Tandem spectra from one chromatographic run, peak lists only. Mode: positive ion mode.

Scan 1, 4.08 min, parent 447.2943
102.0631:18 121.0787:22 127.0202:22 133.0865:16 139.0746:20 145.1004:15 149.1339:19 177.1062:18 180.9325:17 193.0519:35 196.0882:22 208.9478:18 227.9827:17 234.0759:19 237.0770:36 238.0718:15 253.1439:18 259.1536:20 273.1950:19 309.2327:17 423.1510:19 427.2423:47 428.3276:48 429.3198:27 430.3374:27 441.7315:20 445.2349:37 447.2934:999

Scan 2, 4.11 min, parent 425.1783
83.0820:65 105.0689:49 117.0911:49 140.9842:53 145.1018:70 149.0948:51 175.1252:59 187.1160:74 191.1054:55 195.0687:85 215.1364:65 216.1374:49 229.1170:85 299.1069:55 307.2314:63 309.2145:63 317.6760:49 335.0024:74 340.1984:80 365.1567:144 366.0382:49 366.1679:116 367.2624:61 382.1818:59 399.9468:61 406.7213:76 423.2008:120 425.1776:999

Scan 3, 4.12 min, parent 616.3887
133.0857:522 155.1007:274 206.9724:293 212.9153:395 225.9313:286 227.9258:509 228.9127:350 229.1402:611 229.9203:439 242.9373:388 243.9431:522 245.9355:535 246.9220:325 247.9348:305 269.9371:465 270.0070:382 287.1620:331 289.9417:382 290.9292:999 291.9362:331 349.9601:286 351.9663:286 373.9634:585 393.9639:414 413.9819:382 540.0013:420 581.3507:305 616.3956:891

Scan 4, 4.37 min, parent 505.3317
89.0559:94 124.0766:48 134.0907:51 143.0868:43 151.9919:40 162.0407:36 182.8939:51 213.1178:57 221.1395:36 229.1546:36 250.1046:57 251.1870:39 293.1176:36 310.1363:40 319.1253:33 379.1284:39 410.2277:33 431.2080:52 458.1593:42 461.0052:43 468.2905:39 472.9245:55 481.9644:37 497.2100:37 502.2623:37 503.0070:43 503.2793:67 505.3324:999

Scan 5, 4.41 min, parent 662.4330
80.0540:103 89.0640:113 143.1057:999 144.1084:310 154.0568:93 187.1269:77 215.1282:117 236.9922:100 250.0188:90 259.1654:120 282.1122:93 321.2446:83 358.3699:93 359.1974:77 361.0997:77 398.6602:80 423.1598:83 484.3011:77 499.2811:120 513.0406:93 570.4990:97 620.9905:77 627.8141:77 634.9982:83 645.4239:137 659.1957:103 660.8820:83 662.4376:833

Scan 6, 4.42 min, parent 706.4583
87.0450:79 89.0612:137 123.1195:85 133.0870:79 143.1055:444 144.1091:307 168.0851:82 188.1078:85 191.9589:79 228.1970:108 244.0969:99 251.1291:99 261.1288:79 275.1875:105 431.1556:93 464.2295:155 540.5508:82 584.6384:102 680.1915:91 684.9680:93 689.0891:82 689.4122:93 689.4557:126 694.2487:99 703.2180:111 704.3395:105 704.9097:120 706.4623:999

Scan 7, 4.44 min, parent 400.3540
398.3421:999 400.3550:320

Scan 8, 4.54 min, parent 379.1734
81.0675:403 90.9967:596 93.0689:999 99.0417:730 106.0504:538 119.0875:769 123.0818:634 163.1552:538 168.1097:346 177.1114:442 179.1383:461 215.0618:480 241.1806:442 250.8962:403 255.2280:557 282.0005:365 284.0995:461 295.1501:596 297.1584:403 313.9393:500 319.1569:596 320.1667:500 321.1382:653 326.2487:307 331.0872:365 347.0889:442 363.3133:807

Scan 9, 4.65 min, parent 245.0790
84.9589:84 124.0885:100 127.0039:42 165.1174:66 237.1042:74 243.3025:66 245.0789:999

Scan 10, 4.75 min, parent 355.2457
97.0696:44 129.0710:32 135.0781:22 149.1320:31 155.0869:30 159.0581:37 178.1374:48 181.0802:30 217.0944:35 221.2049:26 237.1519:30 245.1271:26 246.9234:32 254.0579:23 263.9394:30 285.0023:26 289.2148:32 295.1602:21 297.3233:30 303.0156:23 327.0078:39 338.3683:23 353.1814:35 355.2476:999

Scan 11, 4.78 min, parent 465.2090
119.0882:608 132.1020:724 133.0944:623 145.0961:391 147.1172:492 161.1019:405 169.0945:376 187.1465:999 195.1090:362 203.1410:405 217.1774:463 221.1406:434 249.1650:478 259.1597:434 345.1665:854 347.1884:898 358.2008:348 371.2080:348 403.2215:376 405.1921:927 406.0900:348 406.1916:550 407.2071:593 409.3535:376 411.2451:348 439.1313:348 445.2317:391 462.2682:478

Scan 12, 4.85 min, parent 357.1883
90.9768:37 133.1007:40 142.0808:45 145.0660:51 163.1265:61 168.8732:45 187.0556:28 211.0725:49 233.1395:40 245.0908:30 245.1510:37 247.0497:31 251.0689:33 255.1017:36 289.1214:24 299.1914:34 320.2354:42 355.1709:39 355.2742:27 357.1909:999

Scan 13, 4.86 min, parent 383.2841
171.1381:999 172.1419:109 365.2477:83 381.1862:40

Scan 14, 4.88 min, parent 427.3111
171.1380:999 172.1429:111 409.2792:121

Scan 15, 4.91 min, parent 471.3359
133.0855:52 171.1380:999 172.1413:94 453.3071:160 454.3061:43

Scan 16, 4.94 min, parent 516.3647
89.0593:42 171.1382:999 172.1420:106 497.3319:196 498.3326:46 514.3588:206

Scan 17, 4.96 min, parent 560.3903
89.0591:41 133.0857:42 171.1385:999 172.1413:104 541.3583:176 558.3846:340

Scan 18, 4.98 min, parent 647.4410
89.0594:69 133.0869:83 171.1379:999 172.1414:95 629.4093:105 647.4409:156

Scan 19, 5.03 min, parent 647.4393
133.0858:56 171.1382:999 172.1415:112 629.4097:69 647.4428:159

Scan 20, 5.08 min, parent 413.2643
122.1018:40 127.1134:37 135.0733:40 147.1181:84 171.1373:230 172.0149:47 172.1453:58 197.9907:37 200.0441:35 256.1011:53 298.1363:46 307.1907:30 327.2052:69 350.7886:35 351.1681:102 355.2437:53 410.4059:33 411.2013:441 411.2545:317 413.2615:999

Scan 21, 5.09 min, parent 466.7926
95.0528:85 133.0885:143 145.0551:114 145.1023:102 155.0885:61 159.0823:61 171.1391:999 172.0922:65 172.1435:119 176.1039:73 199.1238:75 200.0061:61 205.1592:63 236.1727:80 251.1556:68 258.9965:75 291.1840:126 299.1753:73 306.1727:87 343.1306:61 359.4046:68 388.2439:75 391.1463:102 407.2069:199 414.1606:196 427.4114:95 433.2530:63 459.3020:95

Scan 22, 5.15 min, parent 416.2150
119.0852:999 120.0890:139 135.0800:123 147.0645:47

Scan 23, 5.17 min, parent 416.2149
119.0855:999 120.0895:104 135.0801:160

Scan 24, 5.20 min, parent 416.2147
119.0852:999 120.0889:143 135.0803:123

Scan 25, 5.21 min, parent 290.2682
122.0798:82 123.0823:87 145.0980:50 181.1019:44 182.7834:84 183.0780:34 199.1439:47 227.2008:62 242.2476:275 243.2538:39 243.2950:35 266.9014:54 272.2634:28 288.2501:27 290.2706:999

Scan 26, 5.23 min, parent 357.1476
135.1164:70 215.1840:37 248.1791:56 301.7945:40 314.1775:59 315.1828:44 331.3837:44 332.1936:197 355.1490:59 357.1476:999

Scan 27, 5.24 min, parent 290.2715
85.1004:46 102.0525:44 107.0802:38 191.2317:34 213.8925:63 242.1852:28 242.2490:517 243.2536:74 273.2754:28 290.2691:999

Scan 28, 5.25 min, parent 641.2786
89.0614:73 121.1043:65 129.0731:55 145.0984:55 145.1288:40 199.1476:128 201.1013:51 218.1639:48 223.1258:51 240.1916:48 259.1597:65 323.2608:46 333.1808:50 335.1736:42 339.2543:44 399.2138:53 461.2196:109 472.2827:59 519.2606:51 521.2319:116 522.2347:73 579.2691:95 580.2668:82 581.2625:250 582.2643:95 609.2965:49 639.3002:244 641.2789:999

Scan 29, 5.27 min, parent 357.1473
119.0842:96 130.9708:82 148.0865:48 186.0269:80 204.8880:46 227.0878:59 230.1907:41 249.1337:64 313.1796:55 314.1800:128 315.1224:57 331.1824:57 332.2020:43 338.2844:82 353.7481:37 355.2143:55 355.2859:46 357.1481:999

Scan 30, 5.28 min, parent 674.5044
80.0556:212 89.0589:218 115.0815:172 117.0913:384 127.0786:251 177.1114:225 233.1726:238 240.1893:245 250.0623:225 255.1730:258 259.1756:291 280.1192:212 291.2151:238 317.0704:225 337.2293:185 343.1044:192 343.1312:185 357.1490:245 359.1352:179 365.1769:185 383.1018:179 435.2410:192 496.2592:278 512.7612:218 657.4951:410 660.4543:245 661.4609:185 674.5091:999

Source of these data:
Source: Homo sapiens
MS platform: maXis
Study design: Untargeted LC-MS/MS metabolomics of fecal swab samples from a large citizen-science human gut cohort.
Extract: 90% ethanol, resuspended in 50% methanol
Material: feces
Clinical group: unhealthy (not otherwise specified)
Study: AmericanGut3K dataset
